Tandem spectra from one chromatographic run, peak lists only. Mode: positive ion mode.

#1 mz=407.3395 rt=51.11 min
ProductMz  Int.
360.1842  100
361.1913  25
362.2010  4

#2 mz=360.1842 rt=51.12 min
ProductMz  Int.
235.0963  12
286.8304  20
301.0220  100
304.0372  36
324.9409  66
327.9267  32
342.9096  62

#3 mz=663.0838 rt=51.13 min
ProductMz  Int.
551.0861  19
607.0674  100
608.2331  13

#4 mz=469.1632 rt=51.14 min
ProductMz  Int.
249.0690  20
384.0452  100
385.0027  18
430.8537  21
449.0074  19
450.2963  22
451.0438  41
452.0174  14
458.7265  24
467.0131  34

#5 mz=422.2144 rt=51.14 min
ProductMz  Int.
239.1080  30
360.9308  18
363.0807  15
374.8106  14
376.0407  18
376.8786  13
403.1009  39
404.0817  35
405.0278  46
419.9962  100

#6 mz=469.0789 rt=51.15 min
ProductMz  Int.
249.0209  17
250.8488  15
384.0373  100
385.1373  15
430.7777  27
448.8333  20
449.9925  14
451.1171  48
452.2085  16
466.9890  22

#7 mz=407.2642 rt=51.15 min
ProductMz  Int.
360.1652  100
361.1839  26

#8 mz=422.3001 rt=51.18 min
ProductMz  Int.
238.9732  66
363.0178  19
376.0681  27
376.9925  16
384.9806  24
387.0266  20
402.9088  80
403.9290  58
405.0609  92
419.9568  100

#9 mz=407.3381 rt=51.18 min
ProductMz  Int.
360.0972  100
361.1504  30

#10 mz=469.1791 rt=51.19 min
ProductMz  Int.
250.9267  20
383.9539  100
385.1026  21
430.8907  31
448.9224  24
451.0932  49
453.0182  16
458.5317  46
459.2538  29
466.9977  32

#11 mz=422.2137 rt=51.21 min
ProductMz  Int.
86.1170  28
239.0531  34
360.9516  14
363.0993  11
376.0013  14
376.8712  16
402.9914  43
403.9255  18
404.9792  53
420.0687  100

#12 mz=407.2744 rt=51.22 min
ProductMz  Int.
360.1945  100
361.2342  23

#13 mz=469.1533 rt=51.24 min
ProductMz  Int.
250.9326  18
383.9420  100
385.0318  20
430.9016  19
449.0333  21
450.0717  19
451.0165  48
458.5533  71
459.2151  38
467.0988  37

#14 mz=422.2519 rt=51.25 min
ProductMz  Int.
86.0151  26
239.0422  32
360.9226  13
375.0070  14
376.0808  17
377.0055  15
403.0717  47
404.0763  27
405.0064  53
420.0137  100

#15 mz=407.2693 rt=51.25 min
ProductMz  Int.
360.1981  100
361.2173  24

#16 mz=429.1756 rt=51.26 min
ProductMz  Int.
235.0224  23
336.2284  8
338.2239  14
356.0901  8
382.0244  17
383.1705  7
384.0723  100
385.1126  24
411.0923  12
411.9200  18

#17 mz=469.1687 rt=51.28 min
ProductMz  Int.
250.9439  15
383.9714  77
385.1209  20
430.8651  22
448.9621  15
450.0346  15
451.0847  35
458.7522  100
459.7617  16
467.0114  25

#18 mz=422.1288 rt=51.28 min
ProductMz  Int.
239.0401  25
360.9731  12
363.0944  20
374.9009  17
375.9258  16
402.9595  42
404.2413  36
405.0102  26
414.6840  14
420.0075  100

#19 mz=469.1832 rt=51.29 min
ProductMz  Int.
248.9577  12
250.9305  14
384.0186  60
385.1086  12
430.8524  15
449.0772  11
450.0197  10
450.9352  28
458.8742  100
467.0945  22

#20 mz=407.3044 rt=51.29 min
ProductMz  Int.
360.1774  100
361.2019  24

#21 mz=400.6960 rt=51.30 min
ProductMz  Int.
353.3199  24
354.1534  32
355.0078  27
356.0293  85
380.9474  45
381.9919  27
383.0146  100
383.9678  41
384.9843  35
398.9785  22

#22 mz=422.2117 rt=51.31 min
ProductMz  Int.
239.0616  34
363.0102  25
374.2433  12
376.1333  22
377.0368  22
385.0801  18
402.9023  56
403.9908  31
404.9843  53
420.0872  100

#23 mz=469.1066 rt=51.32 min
ProductMz  Int.
248.9395  14
251.0273  16
384.0223  87
430.8382  26
449.0018  20
449.8936  15
450.9547  43
458.5427  100
459.3377  61
466.9355  27

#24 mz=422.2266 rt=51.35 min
ProductMz  Int.
239.1122  31
361.0620  13
362.9720  14
375.0697  12
376.1420  11
376.9247  11
402.7572  59
403.9841  25
404.8531  57
420.0154  100

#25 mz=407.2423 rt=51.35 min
ProductMz  Int.
360.1292  100
361.2286  28

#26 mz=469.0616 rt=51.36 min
ProductMz  Int.
248.9979  8
383.9778  43
384.9965  9
430.8871  12
449.0372  11
450.1546  11
451.1418  23
452.2011  8
458.8631  100
467.1025  17

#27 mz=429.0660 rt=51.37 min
ProductMz  Int.
235.0109  18
336.1061  8
338.1711  13
356.0849  6
382.0571  13
383.1434  8
384.0587  100
384.9877  19
411.1017  13
411.9280  16

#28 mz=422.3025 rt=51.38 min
ProductMz  Int.
86.0695  32
238.9878  24
361.0602  16
362.9544  10
376.9915  10
402.3358  14
403.2644  30
404.8999  64
414.6601  18
420.0417  100

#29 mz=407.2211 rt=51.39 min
ProductMz  Int.
360.0779  100
361.1280  26
407.2246  4

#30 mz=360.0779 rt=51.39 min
ProductMz  Int.
286.9608  18
301.1857  15
305.1974  43
317.0320  16
319.0514  34
324.9008  20
341.9615  100
342.8409  70

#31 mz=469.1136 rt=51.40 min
ProductMz  Int.
248.9990  21
250.9177  19
383.9340  100
430.7753  24
448.9467  22
450.1574  29
451.0491  47
452.0991  19
459.3328  98
466.9478  29

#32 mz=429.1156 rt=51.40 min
ProductMz  Int.
234.9918  19
336.1336  8
338.2777  14
356.0285  7
366.0350  5
382.0318  14
383.9701  100
385.0649  20
411.0211  11
411.8857  20

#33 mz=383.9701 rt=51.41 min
ProductMz  Int.
336.1610  10
338.1007  100
339.1262  16

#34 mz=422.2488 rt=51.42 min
ProductMz  Int.
239.0084  43
360.9754  16
363.0420  14
374.7506  12
376.0061  30
387.0288  21
402.9243  66
403.9713  24
405.0591  57
420.0332  100

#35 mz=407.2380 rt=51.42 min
ProductMz  Int.
360.1204  100
361.1519  27

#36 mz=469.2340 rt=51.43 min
ProductMz  Int.
249.0968  10
383.9612  50
385.1234  11
430.9005  9
449.0316  10
450.0184  11
450.9922  32
458.7926  100
459.7516  10
467.0848  15

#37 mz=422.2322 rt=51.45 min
ProductMz  Int.
86.0202  23
238.9724  19
363.0231  19
377.0057  14
385.8773  16
386.8903  13
403.0665  47
404.0216  34
404.9818  68
420.0548  100

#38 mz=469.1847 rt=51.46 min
ProductMz  Int.
250.9573  16
384.0062  55
384.9967  13
430.8402  16
449.0180  14
449.9761  16
450.9740  35
458.5362  100
459.2701  63
467.0309  23

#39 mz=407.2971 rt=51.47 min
ProductMz  Int.
360.1820  100
361.1567  27

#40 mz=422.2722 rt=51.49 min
ProductMz  Int.
86.0645  26
239.0680  24
363.1055  16
377.1062  19
402.3511  17
403.0404  27
404.0055  25
405.0311  45
414.7652  17
420.0775  100

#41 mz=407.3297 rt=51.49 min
ProductMz  Int.
360.0995  100
361.1576  26

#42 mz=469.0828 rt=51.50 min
ProductMz  Int.
248.9867  8
384.0304  46
385.0565  9
430.8258  11
448.8904  12
450.2125  14
451.0715  25
458.7586  100
459.7555  14
467.0641  15

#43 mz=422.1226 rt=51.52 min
ProductMz  Int.
239.0302  24
363.0103  16
374.3191  16
375.2313  17
376.1674  13
403.1506  74
404.2657  12
404.9939  43
414.6744  22
420.0601  100

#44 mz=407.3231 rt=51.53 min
ProductMz  Int.
360.1098  100
361.1436  28

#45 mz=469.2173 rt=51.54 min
ProductMz  Int.
251.0123  12
384.0278  47
385.1632  11
430.8577  15
448.9180  11
450.1995  11
451.1043  23
458.7499  100
459.8008  10
467.0649  16

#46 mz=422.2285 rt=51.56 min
ProductMz  Int.
86.1174  33
239.0283  28
362.9519  20
374.8864  16
376.1432  32
387.0756  20
403.0150  77
404.2160  26
405.1443  80
420.0059  100

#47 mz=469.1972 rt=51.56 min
ProductMz  Int.
249.0117  12
383.9597  49
384.9622  13
448.9731  12
450.2752  14
451.0661  22
452.0939  9
458.8303  100
459.7543  8
467.0433  18

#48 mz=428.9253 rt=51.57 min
ProductMz  Int.
234.9323  14
336.2303  7
338.2521  13
356.2423  5
382.0085  12
384.0298  100
385.0088  15
408.9178  5
411.0757  11
411.9528  16

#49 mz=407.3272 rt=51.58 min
ProductMz  Int.
360.1751  100
361.1279  26

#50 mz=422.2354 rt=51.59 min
ProductMz  Int.
86.1074  34
239.0559  43
361.2122  13
376.0166  20
387.0489  15
402.4801  20
403.1338  33
404.9723  56
414.7309  23
420.1229  100

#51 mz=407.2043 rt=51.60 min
ProductMz  Int.
360.2008  100
361.2429  24

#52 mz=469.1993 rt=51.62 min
ProductMz  Int.
250.9366  15
384.0341  61
385.0873  14
430.8499  15
448.9218  15
450.1780  19
451.0548  30
458.7706  100
459.7139  13
467.0223  24

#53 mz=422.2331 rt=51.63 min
ProductMz  Int.
239.1073  33
362.9906  18
375.9939  21
385.1021  16
402.1928  23
403.0522  69
404.0214  38
404.9871  78
414.6703  26
420.0323  100

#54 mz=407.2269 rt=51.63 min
ProductMz  Int.
360.1091  100
361.2011  26

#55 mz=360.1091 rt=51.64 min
ProductMz  Int.
292.9089  24
304.1279  100
305.2357  37
314.7392  76
341.8086  53
342.9000  69

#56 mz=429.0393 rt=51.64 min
ProductMz  Int.
235.0502  15
336.1461  7
338.2385  13
356.1116  5
382.0774  14
383.9837  100
385.0481  20
408.9384  6
411.0714  9
411.8554  15

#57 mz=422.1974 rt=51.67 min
ProductMz  Int.
86.1098  21
239.0739  34
362.9961  13
376.0821  16
385.0183  12
402.0858  10
403.0460  50
404.1205  24
405.0571  44
420.1127  100

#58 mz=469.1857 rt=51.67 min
ProductMz  Int.
250.7636  17
383.9416  68
384.9610  15
430.8805  17
448.9405  17
450.9788  35
452.0401  18
458.7579  100
459.8175  14
467.0461  25

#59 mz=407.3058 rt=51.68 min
ProductMz  Int.
360.1996  100
361.1913  23

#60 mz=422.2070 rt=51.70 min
ProductMz  Int.
86.1155  34
239.1154  26
363.2109  16
376.2624  19
402.0335  13
402.9849  64
403.9430  35
405.0728  60
406.0762  13
420.0283  100

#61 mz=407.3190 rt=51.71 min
ProductMz  Int.
360.1588  100
361.0696  31

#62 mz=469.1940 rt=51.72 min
ProductMz  Int.
249.0739  18
250.9635  26
384.0077  100
385.0056  20
430.9296  27
449.0165  25
450.2204  19
451.0181  52
459.2390  38
467.0252  30

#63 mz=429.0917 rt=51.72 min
ProductMz  Int.
234.9263  17
336.1550  7
338.2957  13
356.0596  6
382.0481  12
383.9780  100
384.9644  18
408.9245  5
411.2334  15
411.9796  10

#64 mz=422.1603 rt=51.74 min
ProductMz  Int.
86.0605  10
239.1053  25
363.0686  15
374.8434  9
375.8073  10
402.9737  24
403.8881  16
404.9748  54
414.7016  29
420.0212  100

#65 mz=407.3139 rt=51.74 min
ProductMz  Int.
360.1430  100
361.1346  27

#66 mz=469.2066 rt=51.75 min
ProductMz  Int.
248.9579  27
251.0391  22
384.0466  100
385.1666  26
430.8072  26
448.9304  23
450.0039  19
451.0942  55
458.7436  85
466.9912  29

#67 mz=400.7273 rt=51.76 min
ProductMz  Int.
353.1996  23
354.1519  22
355.0415  21
356.0929  79
381.0144  33
381.9548  33
382.9654  100
383.9968  35
384.8830  32
399.0789  24

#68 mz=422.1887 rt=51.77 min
ProductMz  Int.
239.0796  47
363.0683  17
374.4209  21
376.9106  16
384.9033  15
402.0525  11
402.9996  48
404.1411  32
405.0827  60
419.9996  100

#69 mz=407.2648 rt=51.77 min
ProductMz  Int.
360.1937  100
361.1781  24

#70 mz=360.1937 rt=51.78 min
ProductMz  Int.
210.1907  4
291.8279  3
315.0156  1
331.9402  3
343.0992  12
360.1940  100

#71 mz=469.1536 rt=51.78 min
ProductMz  Int.
251.0228  15
384.0191  100
385.0845  19
430.8397  28
449.0258  18
450.3609  24
451.0864  53
451.9844  16
459.2724  30
467.0748  31

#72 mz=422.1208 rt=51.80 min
ProductMz  Int.
86.1142  17
239.0943  34
363.0439  23
374.8694  25
376.1067  27
377.2209  14
384.8411  18
403.0352  50
405.0034  56
420.1433  100

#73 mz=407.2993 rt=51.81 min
ProductMz  Int.
360.1358  100
361.1791  26
407.2983  6

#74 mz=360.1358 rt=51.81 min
ProductMz  Int.
292.9650  19
300.9960  8
314.9254  75
315.8745  38
330.7592  16
342.9810  100
344.0085  23

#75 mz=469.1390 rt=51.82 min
ProductMz  Int.
384.0482  100
385.1692  15
422.0366  18
430.8274  26
448.9461  26
449.9763  16
451.0767  51
451.9799  17
458.7326  59
466.9203  30

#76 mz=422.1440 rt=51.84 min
ProductMz  Int.
239.1187  33
361.0559  14
362.9763  13
374.9331  13
376.0895  16
384.7644  15
402.9943  51
404.0377  28
405.0523  39
420.0941  100

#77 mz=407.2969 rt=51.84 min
ProductMz  Int.
360.1495  100
361.1657  27
362.2310  4

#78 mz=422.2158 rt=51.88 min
ProductMz  Int.
235.1174  12
239.1136  23
362.9931  25
376.1163  14
402.0285  15
402.9991  49
404.3280  20
404.9605  42
414.6693  32
420.1233  100

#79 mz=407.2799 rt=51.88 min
ProductMz  Int.
360.1576  100
361.2039  25

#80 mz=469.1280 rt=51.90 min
ProductMz  Int.
248.8867  15
384.0576  100
385.1606  22
422.0601  14
430.8437  21
448.9626  23
450.2472  24
451.1427  41
458.7382  36
467.0089  33

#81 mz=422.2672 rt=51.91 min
ProductMz  Int.
86.0938  42
235.0142  14
239.0826  27
374.8987  16
376.1322  14
377.4586  16
403.0293  58
404.1063  28
405.0409  54
420.0727  100

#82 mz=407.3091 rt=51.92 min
ProductMz  Int.
360.0957  100
361.1827  28

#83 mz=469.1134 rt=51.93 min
ProductMz  Int.
248.9736  19
251.0168  17
383.9876  100
385.1191  19
430.8481  22
448.8361  21
451.1049  43
458.4788  19
459.2636  15
467.0295  25

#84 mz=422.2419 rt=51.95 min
ProductMz  Int.
239.0887  39
361.0426  18
363.0263  14
376.3078  23
385.0134  20
387.0564  13
402.8610  61
403.9055  24
405.0105  64
419.9709  100

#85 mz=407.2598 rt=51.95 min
ProductMz  Int.
360.1060  100
361.2207  27

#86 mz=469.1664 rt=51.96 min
ProductMz  Int.
249.0884  21
250.9138  24
383.9306  100
385.0700  22
430.8525  22
449.0381  24
450.9866  64
451.9861  23
458.8055  42
466.9973  30

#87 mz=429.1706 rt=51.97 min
ProductMz  Int.
235.0014  13
336.1112  6
338.2275  14
355.9114  8
382.0494  12
383.3578  13
384.0049  100
384.9647  22
411.0033  9
411.8561  18

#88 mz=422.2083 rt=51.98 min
ProductMz  Int.
86.0846  20
238.9484  29
360.9876  10
363.0812  17
376.1017  17
402.3200  10
403.0314  25
403.8339  14
405.1268  35
420.0837  100

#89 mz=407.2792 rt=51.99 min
ProductMz  Int.
360.2217  100
361.1592  23

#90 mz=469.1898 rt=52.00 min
ProductMz  Int.
248.9871  18
383.9729  100
385.1008  18
430.8849  21
449.0771  32
451.0481  46
452.0111  17
453.0172  16
458.7456  43
467.0101  37

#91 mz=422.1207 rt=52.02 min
ProductMz  Int.
239.0683  46
361.0641  15
374.8641  11
376.0695  11
376.8013  11
384.9415  12
403.2037  49
404.2658  41
404.9714  57
420.0807  100

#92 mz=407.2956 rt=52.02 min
ProductMz  Int.
360.1779  100
361.1700  29

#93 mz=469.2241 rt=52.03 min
ProductMz  Int.
249.0336  17
251.0079  19
383.9643  100
385.1201  18
430.7820  21
448.9360  21
450.0040  17
450.9947  61
452.1013  20
466.9841  47

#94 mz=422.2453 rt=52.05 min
ProductMz  Int.
86.0518  27
239.1089  29
362.8754  13
376.1179  17
387.0184  16
403.0436  37
404.0093  27
404.9431  55
405.9676  12
419.9966  100

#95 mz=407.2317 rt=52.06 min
ProductMz  Int.
360.1745  100
361.1544  25

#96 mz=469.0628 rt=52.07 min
ProductMz  Int.
250.9307  16
384.0179  100
385.1572  21
430.8667  30
449.1214  17
451.0180  51
452.1638  16
458.5233  25
459.2289  21
467.0204  29

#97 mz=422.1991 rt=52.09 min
ProductMz  Int.
86.0838  25
238.9946  21
361.0618  11
363.0247  9
377.1414  11
402.9179  51
404.2121  26
404.9849  60
414.8127  16
420.1303  100

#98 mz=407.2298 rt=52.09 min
ProductMz  Int.
360.1742  100
361.1069  26
362.1198  4

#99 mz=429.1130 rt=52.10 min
ProductMz  Int.
234.9254  12
336.1871  6
338.1760  16
355.9836  9
382.0926  11
383.4657  16
384.1115  100
385.1026  21
411.1795  12
411.9643  11

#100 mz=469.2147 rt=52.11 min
ProductMz  Int.
249.0251  20
250.7469  21
383.9451  100
384.9476  28
449.0875  23
450.3728  32
451.0760  48
453.0153  21
458.7099  29
467.0444  37

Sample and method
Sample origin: Natronocalculus amylovorans
Acquired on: LTQ XL
Setting: hypersaline lake isolate
Material: archaeal biomass lipid extract
Study: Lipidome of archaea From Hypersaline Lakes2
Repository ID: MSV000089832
